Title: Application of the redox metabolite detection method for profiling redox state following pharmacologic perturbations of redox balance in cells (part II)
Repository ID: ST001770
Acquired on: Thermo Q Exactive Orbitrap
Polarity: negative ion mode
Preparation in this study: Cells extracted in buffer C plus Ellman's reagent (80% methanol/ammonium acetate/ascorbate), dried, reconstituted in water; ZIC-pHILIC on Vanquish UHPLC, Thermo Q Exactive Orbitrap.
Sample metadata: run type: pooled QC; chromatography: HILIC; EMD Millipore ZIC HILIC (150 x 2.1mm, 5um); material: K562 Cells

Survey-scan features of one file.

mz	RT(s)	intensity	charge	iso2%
244.906	769	3.0e4	-	-
441.915	769	3.0e4	-	-
281.969	769	2.8e4	-	-
336.327	769	2.6e4	-	-
394.966	772	2.2e5	1	-
80.965	772	2.2e5	-	-
277.959	772	1.4e5	1	-
339.928	772	7.4e4	-	-
220.147	772	6.6e4	-	-
361.910	772	5.0e4	-	-
152.997	772	4.7e4	-	-
232.900	772	4.3e4	-	-
379.908	772	3.9e4	-	-
221.965	772	3.9e4	-	-
399.902	772	3.8e4	-	-
242.176	772	3.4e4	-	-
355.893	772	3.3e4	-	-
277.145	772	2.9e4	-	-
602.869	772	2.9e4	-	-
340.204	772	2.6e4	-	-
420.957	772	2.5e4	-	-
221.182	772	2.4e4	-	-
205.160	774	1.0e5	-	-
224.083	774	3.6e4	-	-
241.145	774	3.3e4	-	-
228.205	774	3.3e4	-	-
242.914	774	3.1e4	-	-
402.996	774	2.8e4	-	-
505.932	774	2.5e4	-	-
298.047	774	2.4e4	-	-
294.868	774	2.3e4	-	-
254.926	775	2.2e4	-	-
169.992	776	1.4e5	-	-
182.010	776	4.9e4	-	-
580.259	776	3.5e4	-	-
221.119	776	3.4e4	-	-
306.986	776	2.8e4	-	-
268.071	776	2.5e4	-	-
490.875	776	2.5e4	-	-
396.961	776	2.2e4	-	-
378.875	776	2.2e4	-	-
136.950	778	7.0e4	-	-
199.000	778	6.1e4	-	-
116.072	778	3.8e4	-	-
118.942	778	3.8e4	-	-
418.867	778	2.7e4	-	-
152.927	780	6.4e4	-	-
601.012	780	5.7e4	1	-
111.020	780	5.0e4	-	-
125.025	780	3.1e4	-	-
103.999	780	3.1e4	-	-
141.967	780	2.6e4	-	-
134.961	780	2.6e4	-	-
155.072	780	2.5e4	-	-
227.072	780	2.5e4	-	-
296.883	780	2.2e4	-	-
579.029	783	2.3e5	1	8
220.900	783	3.9e4	-	-
129.039	783	3.2e4	-	-
304.921	783	2.4e4	-	-
138.942	783	2.3e4	-	-
260.893	785	3.4e4	-	-
279.233	785	2.2e4	-	-
277.919	785	2.2e4	-	-
314.886	785	2.1e4	-	-
278.890	786	2.2e4	-	-
264.908	787	5.8e4	-	-
328.880	787	5.6e4	-	-
297.883	789	6.8e4	-	-
240.871	789	5.6e4	-	-
163.062	789	5.4e4	-	-
258.892	789	5.4e4	-	-
238.870	789	4.3e4	-	-
234.872	789	3.5e4	-	-
194.940	789	2.3e4	-	-
239.871	789	2.2e4	-	-
322.899	789	2.2e4	-	-
180.958	791	1.9e5	-	-
216.929	791	4.5e4	-	-
352.895	791	3.9e4	-	-
237.871	791	3.9e4	-	-
99.045	791	2.5e4	-	-
234.933	791	2.2e4	-	-
145.051	793	4.3e4	-	-
453.067	793	3.6e4	-	-
127.004	793	2.6e4	-	-
242.873	793	2.3e4	-	-
112.987	793	2.2e4	-	-
224.916	796	1.3e5	-	-
312.902	796	5.7e4	-	-
198.924	796	5.2e4	-	-
280.874	796	4.9e4	-	-
288.887	796	3.2e4	-	-
248.928	796	2.9e4	-	-
269.249	796	2.6e4	-	-
244.906	796	2.4e4	-	-
210.918	796	2.2e4	-	-
159.066	796	2.1e4	-	-
246.930	797	1.5e5	-	-
222.915	798	2.0e5	-	-
543.952	798	6.1e4	1	-
256.891	798	2.9e4	-	-
394.851	798	2.8e4	-	-
112.986	798	2.6e4	-	-
521.984	799	5.8e4	-	-
339.201	800	8.1e4	-	-
294.904	800	6.7e4	-	-
216.935	800	3.4e4	-	-
248.973	800	3.0e4	-	-
194.082	800	2.7e4	-	-
189.004	800	2.6e4	-	-
105.046	800	2.4e4	-	-
89.024	802	2.4e5	-	-
229.959	802	8.8e4	-	-
295.886	802	8.0e4	-	-
96.978	802	4.8e4	-	-
114.020	802	2.4e4	-	-
86.025	802	2.2e4	-	-
172.977	804	6.1e4	-	-
75.995	804	3.3e4	-	-
158.976	804	2.5e4	-	-
206.938	807	5.6e4	-	-
199.098	807	2.9e4	-	-
181.959	807	2.8e4	-	-
112.040	807	2.2e4	-	-
198.005	809	7.0e4	-	-
166.958	809	4.8e4	-	-
83.014	809	2.6e4	-	-
312.172	811	4.0e4	-	-
334.897	811	3.6e4	-	-
228.932	813	1.7e5	-	-
136.962	813	3.5e4	-	-
185.118	813	2.5e4	-	-
314.886	813	2.3e4	-	-
169.087	815	3.5e4	-	-
313.186	815	3.1e4	-	-
309.054	815	2.3e4	-	-
203.089	818	3.7e4	-	-
142.963	818	3.0e4	-	-
185.091	818	2.7e4	-	-
240.052	818	2.5e4	-	-
265.057	818	2.3e4	-	-
153.113	818	2.2e4	-	-
302.052	820	1.7e5	1	-
78.959	820	8.2e4	-	-
297.153	820	4.2e4	1	-
364.027	820	4.0e4	-	-
243.081	820	2.4e4	-	-
306.898	820	2.3e4	-	-
426.969	820	2.2e4	-	-
146.046	820	2.2e4	-	-
342.045	822	1.0e5	-	-
153.067	822	9.3e4	-	-
103.040	822	2.2e4	-	-
166.041	824	2.2e4	-	-
152.035	826	3.6e4	-	-
109.041	826	2.7e4	-	-
168.050	826	2.4e4	-	-
304.901	826	2.3e4	-	-
282.907	828	4.2e4	-	-
280.906	829	6.0e4	-	-
326.188	829	4.2e4	-	-
173.009	829	2.2e4	-	-
123.902	831	3.7e4	-	-
132.868	831	2.9e4	-	-
251.016	831	2.8e4	-	-
275.013	831	2.4e4	-	-
238.949	833	5.6e4	-	-
346.878	833	4.4e4	-	-
184.968	833	3.3e4	-	-
143.035	833	2.7e4	-	-
140.035	833	2.6e4	-	-
247.912	833	2.3e4	-	-
346.846	834	3.2e4	-	-
188.955	835	5.8e4	-	-
105.936	835	2.6e4	-	-
214.934	835	2.4e4	-	-
262.908	837	7.7e4	-	-
132.984	837	4.9e4	-	-
158.976	837	2.7e4	-	-
224.948	837	2.2e4	-	-
190.919	837	2.1e4	-	-
137.987	839	4.1e4	-	-
280.207	839	2.2e4	-	-
107.050	842	3.1e4	-	-
74.025	842	2.6e4	-	-
337.028	844	5.2e4	-	-
172.143	844	3.8e4	-	-
174.017	844	2.4e4	-	-
421.227	848	1.3e5	-	-
154.948	848	9.5e4	-	-
176.028	848	6.3e4	-	-
173.096	848	4.7e4	-	-
359.042	848	3.8e4	-	-
173.958	848	3.1e4	-	-
253.218	848	3.1e4	-	-
238.109	848	3.1e4	-	-
174.955	848	2.7e4	-	-
371.003	848	2.5e4	-	-
192.023	848	2.3e4	-	-
